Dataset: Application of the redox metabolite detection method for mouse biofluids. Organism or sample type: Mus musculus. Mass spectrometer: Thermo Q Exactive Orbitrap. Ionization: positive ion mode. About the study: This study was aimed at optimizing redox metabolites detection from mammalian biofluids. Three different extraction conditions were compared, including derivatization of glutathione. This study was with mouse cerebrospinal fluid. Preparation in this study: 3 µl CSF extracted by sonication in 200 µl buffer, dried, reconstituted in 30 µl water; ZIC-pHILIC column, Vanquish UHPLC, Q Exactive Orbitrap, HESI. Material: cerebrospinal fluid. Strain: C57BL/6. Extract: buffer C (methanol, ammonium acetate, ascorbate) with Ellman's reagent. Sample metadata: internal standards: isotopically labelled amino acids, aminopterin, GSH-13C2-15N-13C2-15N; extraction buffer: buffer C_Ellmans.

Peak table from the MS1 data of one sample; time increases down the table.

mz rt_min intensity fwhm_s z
513.929 14.71 2.6e4 15 -
280.162 14.71 2.2e4 14 -
247.226 14.71 1.9e4 36 -
475.969 14.71 1.9e4 12 -
176.116 14.74 9.6e4 27 -
207.109 14.74 4.5e4 24 -
185.118 14.74 4.5e4 30 -
130.097 14.74 4.1e4 33 -
75.093 14.74 3.2e4 164 -
179.064 14.74 3.1e4 194 -
497.951 14.74 2.7e4 8 -
127.112 14.74 2.4e4 127 -
190.050 14.74 2.4e4 63 -
142.134 14.74 2.4e4 93 -
164.128 14.74 2.4e4 68 -
137.071 14.74 2.1e4 15 -
180.102 14.74 2.0e4 14 -
456.938 14.76 8.6e4 24 -
158.092 14.76 5.9e4 27 -
175.113 14.76 5.5e4 17 -
185.136 14.76 3.9e4 14 -
187.132 14.76 2.7e4 26 -
254.175 14.76 2.5e4 71 -
70.065 14.76 2.4e4 29 -
116.002 14.76 2.2e4 38 -
229.091 14.76 2.1e4 17 -
75.075 14.76 2.0e4 11 -
300.201 14.76 2.0e4 21 -
166.086 14.76 1.8e4 24 -
175.127 14.79 3.7e4 8 -
138.105 14.79 3.4e4 20 -
512.415 14.79 2.9e4 56 -
277.179 14.79 2.5e4 77 -
159.065 14.79 2.4e4 57 -
251.046 14.79 2.4e4 169 -
219.083 14.79 2.1e4 15 -
126.066 14.79 2.1e4 39 -
621.438 14.79 2.0e4 24 -
434.956 14.79 2.0e4 12 -
150.121 14.79 2.0e4 67 -
103.131 14.81 2.2e4 83 -
362.209 14.84 2.4e4 24 -
167.081 14.84 2.3e4 38 -
167.103 14.86 4.1e4 26 -
222.112 14.86 3.6e4 94 -
239.128 14.86 2.5e4 18 -
201.160 14.86 2.4e4 23 -
314.146 14.86 2.2e4 32 -
177.112 14.86 1.9e4 15 -
139.018 14.89 1.1e5 56 -
332.005 14.89 2.9e4 161 -
166.046 14.89 2.6e4 187 -
153.139 14.89 2.0e4 29 -
210.112 14.89 1.9e4 9 -
354.284 14.89 1.9e4 14 -
126.091 14.89 1.9e4 18 -
203.143 14.91 2.4e4 77 -
152.071 14.91 1.8e4 15 -
111.055 14.94 3.6e4 126 -
106.086 14.94 3.5e4 85 -
88.112 14.94 2.3e4 27 -
336.310 14.94 2.3e4 76 -
273.253 14.94 2.3e4 26 -
91.054 14.94 2.0e4 20 -
614.482 14.94 1.9e4 8 -
151.075 14.94 1.8e4 17 -
120.089 14.96 2.1e4 32 -
109.101 14.99 3.0e4 211 -
234.134 14.99 2.2e4 18 -
181.122 14.99 2.2e4 63 -
344.227 14.99 1.8e4 14 -
99.055 15.01 2.2e4 77 -
180.102 15.01 1.9e4 20 -
136.076 15.01 1.8e4 18 -
136.950 15.04 9.4e4 405 -
122.006 15.04 7.1e4 338 -
189.148 15.04 2.3e4 35 -
223.096 15.04 2.1e4 24 -
292.908 15.04 1.8e4 20 -
798.997 15.06 1.1e5 36 1
170.165 15.06 4.3e4 72 -
472.339 15.06 3.4e4 80 -
137.984 15.06 3.4e4 232 -
417.238 15.06 2.8e4 95 -
154.948 15.06 2.2e4 20 -
212.164 15.09 2.9e4 71 -
317.149 15.09 2.7e4 91 -
266.914 15.09 2.2e4 41 -
262.143 15.11 1.8e4 20 -
217.107 15.16 2.4e4 47 -
98.984 15.19 3.7e4 18 -
803.951 15.19 2.8e4 35 -
180.044 15.19 1.9e4 18 -
150.121 15.21 2.1e4 29 -
251.070 15.21 2.1e4 35 -
346.982 15.21 1.9e4 20 -
126.128 15.24 2.6e4 68 -
581.325 15.24 2.3e4 11 -
375.902 15.24 1.9e4 9 -
187.133 15.24 1.8e4 11 -
